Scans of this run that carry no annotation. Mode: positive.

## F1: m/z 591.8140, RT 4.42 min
84.0461, 22 | 116.0673, 49 | 185.1730, 21 | 211.1092, 21 | 224.1151, 20 | 227.0564, 20 | 229.1146, 20 | 229.1470, 43 | 245.1133, 100 | 468.2635, 20

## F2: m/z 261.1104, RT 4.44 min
136.0747, 90 | 155.1049, 100 | 192.1583, 78 | 203.1559, 72 | 232.1242, 92 | 246.1733, 62 | 259.2942, 84

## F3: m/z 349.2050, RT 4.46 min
86.0953, 22 | 132.0974, 27 | 138.9107, 27 | 185.0705, 19 | 211.1401, 19 | 229.1526, 100 | 231.1076, 28 | 231.1301, 21 | 253.1504, 20 | 260.1203, 25

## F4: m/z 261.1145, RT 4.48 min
120.0833, 59 | 164.9212, 56 | 239.0079, 100

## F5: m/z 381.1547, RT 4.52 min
105.0332, 15 | 106.0335, 4 | 167.0636, 3 | 229.1105, 4 | 244.0839, 3 | 251.0677, 3 | 273.1284, 3 | 361.2724, 3 | 362.2205, 2 | 381.1568, 100

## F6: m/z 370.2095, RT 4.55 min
86.0942, 9 | 132.0998, 11 | 183.1489, 11 | 206.0544, 10 | 229.1533, 100 | 230.1520, 10 | 273.1333, 75 | 274.1317, 10 | 301.1263, 66 | 302.1261, 17

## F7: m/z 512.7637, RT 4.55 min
160.0543, 16 | 168.0629, 17 | 171.1486, 23 | 173.0847, 18 | 199.1444, 18 | 217.1448, 16 | 230.1095, 17 | 245.1134, 100 | 295.1630, 25 | 375.2268, 25

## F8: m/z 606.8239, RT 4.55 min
178.1609, 16 | 213.0831, 19 | 227.1115, 20 | 230.1132, 100 | 231.1053, 18 | 245.1093, 20 | 345.1812, 19 | 399.2103, 29 | 472.2397, 19 | 604.2943, 19

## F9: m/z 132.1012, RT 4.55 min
86.0914, 28 | 132.1012, 100

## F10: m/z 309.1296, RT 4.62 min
104.0562, 19 | 181.1334, 20 | 209.2081, 11 | 211.1196, 18 | 238.9052, 16 | 307.1709, 9 | 307.2552, 10 | 309.1276, 100

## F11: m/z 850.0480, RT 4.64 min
159.1107, 19 | 229.1494, 21 | 230.1102, 16 | 299.9207, 29 | 328.9712, 18 | 376.2050, 19 | 451.9504, 22 | 727.3928, 19 | 807.9858, 100 | 850.0546, 38

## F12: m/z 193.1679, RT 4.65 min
171.0100, 5 | 177.0959, 6 | 186.9530, 15 | 193.1656, 100

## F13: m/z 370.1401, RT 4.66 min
167.0541, 46 | 183.0598, 35 | 211.1441, 38 | 229.0039, 33 | 262.1376, 34 | 278.1337, 51 | 305.0217, 33 | 324.1234, 100 | 325.1257, 39 | 352.1255, 81

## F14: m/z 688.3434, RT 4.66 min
183.1489, 29 | 211.1459, 31 | 250.0578, 19 | 326.2098, 86 | 335.1515, 100 | 336.1588, 26 | 363.1374, 48 | 460.1876, 28 | 573.2870, 32 | 688.3461, 30

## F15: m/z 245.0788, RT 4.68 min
152.1143, 100 | 163.0729, 43 | 228.9736, 90

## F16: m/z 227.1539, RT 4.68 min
136.1031, 16 | 181.0942, 9 | 181.2250, 4 | 200.1195, 3 | 209.0933, 8 | 211.1048, 26 | 227.1534, 100

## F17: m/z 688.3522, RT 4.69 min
217.0825, 29 | 229.1545, 42 | 240.0450, 33 | 256.1042, 29 | 326.2083, 76 | 335.1467, 100 | 362.1780, 28 | 428.2175, 29 | 573.2724, 43 | 573.3167, 56

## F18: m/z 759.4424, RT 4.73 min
195.1085, 16 | 229.1555, 15 | 259.1783, 33 | 263.1406, 15 | 342.1682, 14 | 344.1822, 25 | 376.2218, 16 | 473.2757, 100 | 474.2660, 21 | 475.2703, 18

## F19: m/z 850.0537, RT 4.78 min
84.0869, 25 | 206.1118, 19 | 229.1575, 21 | 245.1220, 29 | 303.0265, 18 | 309.0302, 24 | 326.2246, 21 | 360.1843, 30 | 807.9150, 24 | 808.0042, 100

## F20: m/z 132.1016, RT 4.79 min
86.0964, 41 | 132.1029, 100

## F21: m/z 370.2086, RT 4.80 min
132.1030, 13 | 183.1437, 8 | 188.0433, 8 | 206.0609, 11 | 217.0719, 7 | 229.1531, 100 | 230.1596, 20 | 273.1348, 41 | 274.1337, 16 | 301.1367, 36

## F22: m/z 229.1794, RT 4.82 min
130.0789, 11 | 175.1395, 11 | 181.0184, 10 | 181.0946, 21 | 183.0697, 10 | 188.1124, 9 | 211.0940, 11 | 211.1712, 11 | 229.1761, 100

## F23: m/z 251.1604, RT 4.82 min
129.0690, 12 | 130.0731, 11 | 187.9925, 4 | 189.0906, 10 | 251.1592, 100

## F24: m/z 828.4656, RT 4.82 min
217.1359, 16 | 229.1302, 15 | 245.1295, 16 | 279.1668, 15 | 310.1914, 28 | 473.2755, 100 | 474.2701, 27 | 810.4644, 23 | 825.9722, 22 | 828.4650, 33

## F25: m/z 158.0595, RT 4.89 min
158.0624, 100 | 158.3147, 4

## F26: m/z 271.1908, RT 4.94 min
99.0830, 72 | 116.0662, 100 | 211.1428, 68 | 224.0864, 55 | 228.0558, 42 | 241.1301, 25

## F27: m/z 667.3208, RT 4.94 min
116.0683, 3 | 167.0619, 5 | 213.0660, 3 | 260.2795, 3 | 264.1117, 51 | 265.1177, 8 | 292.1061, 100 | 293.1102, 17 | 294.1120, 5 | 360.1228, 3

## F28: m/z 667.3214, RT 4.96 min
116.0675, 4 | 213.0673, 4 | 264.1128, 31 | 265.1218, 13 | 279.1709, 5 | 292.1057, 100 | 293.1161, 16 | 326.1863, 4 | 407.1891, 4 | 473.2807, 4

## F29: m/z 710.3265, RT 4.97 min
234.9866, 21 | 237.1432, 20 | 240.0919, 22 | 338.2854, 21 | 344.1776, 19 | 568.9904, 21 | 607.3095, 19 | 613.2704, 19 | 635.9973, 20 | 710.3287, 100

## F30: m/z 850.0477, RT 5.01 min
319.9297, 24 | 355.0725, 23 | 359.1923, 22 | 411.9426, 23 | 431.9384, 28 | 520.2582, 23 | 675.9575, 23 | 808.0098, 100 | 808.9867, 24 | 850.0533, 75

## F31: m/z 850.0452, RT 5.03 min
299.9308, 16 | 301.9364, 13 | 335.2068, 14 | 451.9681, 13 | 543.9573, 19 | 655.2830, 14 | 807.9380, 39 | 808.0139, 100 | 847.9899, 14 | 850.0574, 32

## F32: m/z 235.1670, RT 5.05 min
84.0801, 10 | 123.0344, 10 | 178.0744, 9 | 212.0119, 7 | 235.1656, 100

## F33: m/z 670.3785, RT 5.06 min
260.2008, 28 | 295.1630, 63 | 376.2261, 32 | 392.1985, 28 | 473.2353, 26 | 473.2719, 100 | 476.2802, 25 | 477.6983, 34 | 539.2449, 29 | 670.3802, 84

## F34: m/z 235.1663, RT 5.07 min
81.0485, 6 | 180.0383, 4 | 193.1089, 6 | 235.1639, 100

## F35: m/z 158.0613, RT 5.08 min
89.0606, 100 | 103.0765, 100 | 113.9690, 40 | 142.0851, 75

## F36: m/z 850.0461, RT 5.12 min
173.9956, 14 | 196.9494, 17 | 230.1090, 14 | 527.2397, 13 | 545.7287, 13 | 563.9815, 15 | 675.9901, 16 | 728.0123, 14 | 808.0070, 100 | 808.9941, 29

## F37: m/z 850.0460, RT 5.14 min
173.1309, 17 | 183.1483, 17 | 304.9989, 22 | 336.1464, 16 | 339.9509, 17 | 564.9816, 18 | 675.9822, 23 | 808.0063, 100 | 809.0038, 27 | 850.0375, 53

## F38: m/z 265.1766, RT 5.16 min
204.1327, 42 | 205.1212, 33 | 225.2267, 30 | 225.9735, 48 | 233.1108, 100 | 237.1080, 34 | 246.2351, 63 | 256.8766, 17

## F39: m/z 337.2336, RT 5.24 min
130.0563, 21 | 171.0360, 20 | 235.1324, 15 | 239.1556, 11 | 270.9339, 10 | 314.1101, 11 | 315.0490, 12 | 335.1768, 9 | 335.2001, 7 | 337.2354, 100

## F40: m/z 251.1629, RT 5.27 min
141.0865, 10 | 195.1048, 17 | 196.1018, 3 | 210.0937, 8 | 211.9361, 18 | 249.1811, 7 | 251.1602, 100

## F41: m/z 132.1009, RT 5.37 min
86.0984, 10 | 132.1010, 100

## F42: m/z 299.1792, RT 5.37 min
85.0897, 14 | 110.1038, 10 | 160.0412, 10 | 171.0249, 9 | 187.1328, 10 | 199.1697, 8 | 253.1741, 22 | 265.2107, 11 | 297.2364, 9 | 299.1796, 100

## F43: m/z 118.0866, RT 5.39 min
118.0855, 100 | 118.1210, 23 | 118.2601, 4

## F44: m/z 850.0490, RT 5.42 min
297.9391, 19 | 312.9010, 18 | 319.9231, 22 | 378.2084, 20 | 431.9492, 21 | 563.9767, 23 | 591.2800, 20 | 675.9853, 29 | 695.9783, 19 | 808.0024, 100

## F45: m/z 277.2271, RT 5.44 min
80.9486, 13 | 183.1164, 10 | 218.8381, 5 | 236.1289, 13 | 241.1933, 13 | 277.2273, 100

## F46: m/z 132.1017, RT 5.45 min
86.0972, 45 | 132.1031, 100

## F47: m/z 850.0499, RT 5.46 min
249.0992, 25 | 298.9246, 24 | 451.9474, 30 | 672.9169, 23 | 675.9747, 29 | 753.3859, 27 | 807.9564, 56 | 807.9980, 100 | 809.0073, 46 | 850.0509, 92

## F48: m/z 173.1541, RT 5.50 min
89.0586, 100 | 113.0223, 37 | 128.1072, 43 | 131.9292, 48 | 149.9461, 35 | 150.8923, 44

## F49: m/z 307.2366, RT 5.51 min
121.0391, 6 | 222.8975, 9 | 262.2213, 7 | 265.0642, 8 | 289.2244, 27 | 290.2221, 10 | 294.1829, 8 | 305.1451, 8 | 305.1738, 12 | 307.2371, 100

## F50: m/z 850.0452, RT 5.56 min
116.0742, 21 | 259.9392, 22 | 339.9364, 36 | 368.8833, 29 | 428.0939, 27 | 675.9727, 47 | 807.8377, 24 | 808.0193, 100 | 809.0067, 36 | 850.0441, 22

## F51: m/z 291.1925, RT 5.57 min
151.0679, 7 | 191.0742, 6 | 232.0473, 5 | 233.1330, 7 | 248.1483, 5 | 252.0513, 7 | 273.9846, 4 | 275.2121, 6 | 289.1593, 7 | 291.1905, 100

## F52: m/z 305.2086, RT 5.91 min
173.1308, 7 | 211.0144, 10 | 246.0493, 8 | 247.1066, 8 | 277.1494, 5 | 303.1607, 9 | 305.2102, 100

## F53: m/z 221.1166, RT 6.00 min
140.8700, 5 | 163.0713, 15 | 165.0585, 19 | 175.1104, 14 | 179.0878, 14 | 188.0925, 16 | 194.1519, 11 | 207.0393, 11 | 221.1199, 100

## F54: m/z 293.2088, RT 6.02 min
82.0266, 95 | 166.0778, 90 | 194.9884, 69 | 197.1221, 61 | 205.0273, 100 | 233.1539, 86 | 235.8569, 78 | 249.1861, 66 | 273.9666, 86 | 274.1390, 61

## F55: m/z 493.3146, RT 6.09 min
159.0684, 7 | 203.0972, 7 | 211.0956, 6 | 229.1565, 13 | 230.9217, 5 | 235.0677, 7 | 259.1116, 5 | 261.0969, 5 | 345.0341, 6 | 493.3157, 100

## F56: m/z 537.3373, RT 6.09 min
159.0812, 20 | 200.1133, 16 | 201.1231, 15 | 233.1234, 13 | 250.0817, 21 | 282.9025, 15 | 312.1843, 13 | 340.8861, 13 | 534.3734, 19 | 537.3403, 100

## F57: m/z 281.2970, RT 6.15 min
129.0517, 11 | 185.1395, 6 | 239.0246, 9 | 241.0279, 8 | 277.9505, 8 | 281.2962, 100

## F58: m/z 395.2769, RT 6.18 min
111.0530, 16 | 129.1017, 11 | 143.1143, 20 | 200.8961, 18 | 230.1444, 13 | 271.0943, 16 | 303.2359, 14 | 353.1557, 12 | 393.2817, 14 | 395.2740, 100

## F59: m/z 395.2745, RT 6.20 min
101.0588, 12 | 192.1371, 13 | 200.9148, 8 | 239.0900, 15 | 315.8513, 9 | 333.2038, 12 | 345.2039, 8 | 386.9373, 7 | 393.1717, 8 | 395.2794, 100

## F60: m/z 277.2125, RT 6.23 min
82.0252, 22 | 82.9455, 22 | 97.0763, 10 | 175.1131, 18 | 218.0762, 30 | 223.9781, 16 | 235.1688, 13 | 261.1445, 25 | 263.0280, 5 | 277.2090, 100

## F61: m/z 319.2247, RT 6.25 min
116.0668, 12 | 319.2224, 100

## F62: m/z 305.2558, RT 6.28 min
142.9520, 9 | 188.8482, 5 | 290.2365, 35 | 303.3344, 4 | 305.2535, 100

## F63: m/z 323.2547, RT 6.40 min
181.0478, 9 | 204.0687, 16 | 227.1952, 12 | 283.2567, 13 | 321.2086, 8 | 323.2500, 100

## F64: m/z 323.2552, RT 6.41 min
195.1670, 10 | 241.2437, 11 | 271.1738, 15 | 279.1383, 7 | 280.2286, 10 | 283.2601, 11 | 305.2408, 10 | 321.0974, 11 | 321.2389, 6 | 323.2524, 100

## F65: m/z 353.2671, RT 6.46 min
116.0672, 5 | 117.0723, 4 | 147.0878, 4 | 181.0929, 4 | 270.9409, 4 | 279.1141, 4 | 329.2341, 4 | 331.2989, 7 | 351.2574, 16 | 353.2650, 100

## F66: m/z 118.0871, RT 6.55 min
101.0579, 13 | 118.0854, 100

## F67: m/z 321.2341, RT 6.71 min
117.9854, 7 | 224.0550, 11 | 238.8366, 7 | 261.0624, 4 | 319.0988, 11 | 319.2262, 2 | 319.2974, 10 | 321.2365, 100

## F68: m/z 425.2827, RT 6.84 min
133.0926, 13 | 180.9045, 11 | 226.9818, 15 | 244.1300, 18 | 254.8170, 12 | 281.1180, 13 | 331.2211, 11 | 365.1929, 20 | 404.0391, 15 | 425.2806, 100

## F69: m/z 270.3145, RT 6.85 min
164.9274, 8 | 270.3137, 100

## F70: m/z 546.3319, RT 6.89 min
263.0412, 75 | 319.1040, 37 | 375.1703, 97 | 376.1778, 37 | 431.2344, 49 | 432.2333, 14 | 433.2363, 12 | 487.1981, 13 | 487.2939, 100 | 488.2986, 46

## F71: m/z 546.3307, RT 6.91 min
263.0445, 40 | 319.1130, 46 | 320.1119, 11 | 375.0855, 13 | 375.1721, 67 | 431.2215, 19 | 432.2257, 14 | 487.1766, 13 | 487.2926, 100 | 488.2982, 39

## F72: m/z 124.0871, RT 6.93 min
123.0433, 13 | 123.0869, 7 | 123.9685, 14 | 124.0422, 8 | 124.0863, 100

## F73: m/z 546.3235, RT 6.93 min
147.0556, 16 | 263.0457, 38 | 319.0109, 19 | 319.1060, 37 | 375.1704, 100 | 376.1765, 23 | 431.2250, 36 | 487.3035, 79 | 488.2735, 22 | 488.2982, 21

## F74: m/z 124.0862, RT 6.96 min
123.0875, 14 | 123.9628, 22 | 124.0396, 36 | 124.0849, 100

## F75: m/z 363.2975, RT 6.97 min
89.0357, 10 | 163.1242, 7 | 164.9249, 6 | 167.0651, 6 | 250.1936, 7 | 275.1243, 6 | 289.2591, 6 | 326.2993, 6 | 345.2961, 21 | 363.3003, 100

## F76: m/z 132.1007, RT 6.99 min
86.0966, 61 | 90.9078, 11 | 103.0537, 8 | 121.9679, 31 | 132.0990, 100

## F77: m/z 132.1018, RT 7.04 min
86.0802, 11 | 86.0951, 22 | 116.0668, 11 | 121.9616, 16 | 123.9600, 11 | 132.0993, 100

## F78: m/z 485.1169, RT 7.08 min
135.0663, 7 | 224.0649, 15 | 226.0487, 10 | 281.2370, 9 | 426.3021, 7 | 447.2904, 12 | 448.8675, 9 | 450.0433, 8 | 451.2983, 12 | 485.1136, 100

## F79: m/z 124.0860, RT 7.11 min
123.0852, 15 | 124.0365, 9 | 124.0654, 13 | 124.0855, 100

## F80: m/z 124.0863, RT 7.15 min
123.9591, 19 | 124.0104, 29 | 124.0380, 17 | 124.0869, 100

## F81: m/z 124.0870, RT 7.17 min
95.0868, 8 | 124.0876, 100

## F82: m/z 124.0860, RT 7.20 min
123.0903, 6 | 124.0392, 11 | 124.0828, 100

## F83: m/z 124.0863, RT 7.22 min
113.9596, 8 | 124.0861, 100

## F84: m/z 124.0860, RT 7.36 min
123.0962, 10 | 123.9234, 8 | 124.0221, 11 | 124.0851, 100

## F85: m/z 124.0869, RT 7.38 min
124.0864, 100

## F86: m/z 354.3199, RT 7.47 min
99.0609, 21 | 222.0465, 19 | 230.1364, 15 | 263.0662, 19 | 293.1427, 21 | 309.1542, 17 | 331.2044, 18 | 331.2603, 28 | 331.2992, 44 | 354.3170, 100

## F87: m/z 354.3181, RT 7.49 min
179.1258, 21 | 185.0474, 20 | 189.0692, 21 | 189.1597, 24 | 230.1438, 18 | 331.3073, 100 | 332.3075, 25 | 333.3052, 22 | 336.2964, 21 | 354.3145, 50

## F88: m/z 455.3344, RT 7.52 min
173.0780, 73 | 197.1040, 62 | 238.9589, 65 | 261.9955, 62 | 270.7990, 70 | 280.7961, 63 | 286.8478, 83 | 377.2362, 70 | 392.3596, 88 | 411.7353, 100

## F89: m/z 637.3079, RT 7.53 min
138.9877, 8 | 239.0453, 10 | 336.9966, 7 | 337.0282, 14 | 393.0799, 20 | 394.0892, 9 | 525.1786, 9 | 581.2338, 15 | 582.2416, 15 | 637.3044, 100

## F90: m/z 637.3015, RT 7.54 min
239.0424, 10 | 337.0162, 26 | 337.2668, 9 | 369.0807, 9 | 393.0838, 11 | 525.1229, 13 | 525.1744, 19 | 581.2350, 30 | 635.4279, 9 | 637.3002, 100

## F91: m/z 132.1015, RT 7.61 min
86.0963, 100 | 121.9675, 40 | 132.0976, 97

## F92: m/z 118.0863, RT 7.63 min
115.4104, 4 | 118.0852, 100

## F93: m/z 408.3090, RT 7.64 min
222.1840, 23 | 235.1966, 33 | 236.1633, 62 | 243.0681, 27 | 250.1737, 100 | 266.1814, 28 | 305.0104, 24 | 305.1439, 21 | 360.3144, 27 | 362.3119, 26

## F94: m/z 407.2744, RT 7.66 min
225.1039, 54 | 250.1608, 21 | 278.1950, 76 | 291.9252, 100 | 373.2128, 80 | 405.1692, 47 | 405.2136, 54

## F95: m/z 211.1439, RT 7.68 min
150.0756, 7 | 211.1476, 100

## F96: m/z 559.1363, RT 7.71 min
133.0830, 9 | 172.0950, 11 | 246.1102, 12 | 267.9965, 9 | 292.2675, 21 | 295.1405, 8 | 300.0724, 10 | 371.0939, 9 | 372.0998, 9 | 559.1314, 100

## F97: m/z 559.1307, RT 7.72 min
99.0422, 57 | 275.1828, 48 | 287.0075, 77 | 329.1901, 51 | 364.9868, 54 | 365.8025, 59 | 382.2587, 48 | 500.2940, 51 | 512.9268, 49 | 559.1381, 100

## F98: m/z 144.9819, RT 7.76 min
121.9648, 85 | 122.9701, 12 | 125.0471, 3 | 131.9339, 5 | 131.9641, 21 | 144.9808, 100

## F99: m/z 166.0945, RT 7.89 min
91.0504, 15 | 124.0880, 24 | 148.0927, 13 | 166.0970, 100

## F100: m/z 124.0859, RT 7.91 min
115.9686, 11 | 124.0867, 100

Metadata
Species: Staphylococcus epidermidis
Mass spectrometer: maXis
Sample: medium: Tryptic Soy Broth; extract: methanol; setting: healthy human skin isolate; material: bacterial culture supernatant extract
Title: Staphylococcus healthy skin isolates
Repository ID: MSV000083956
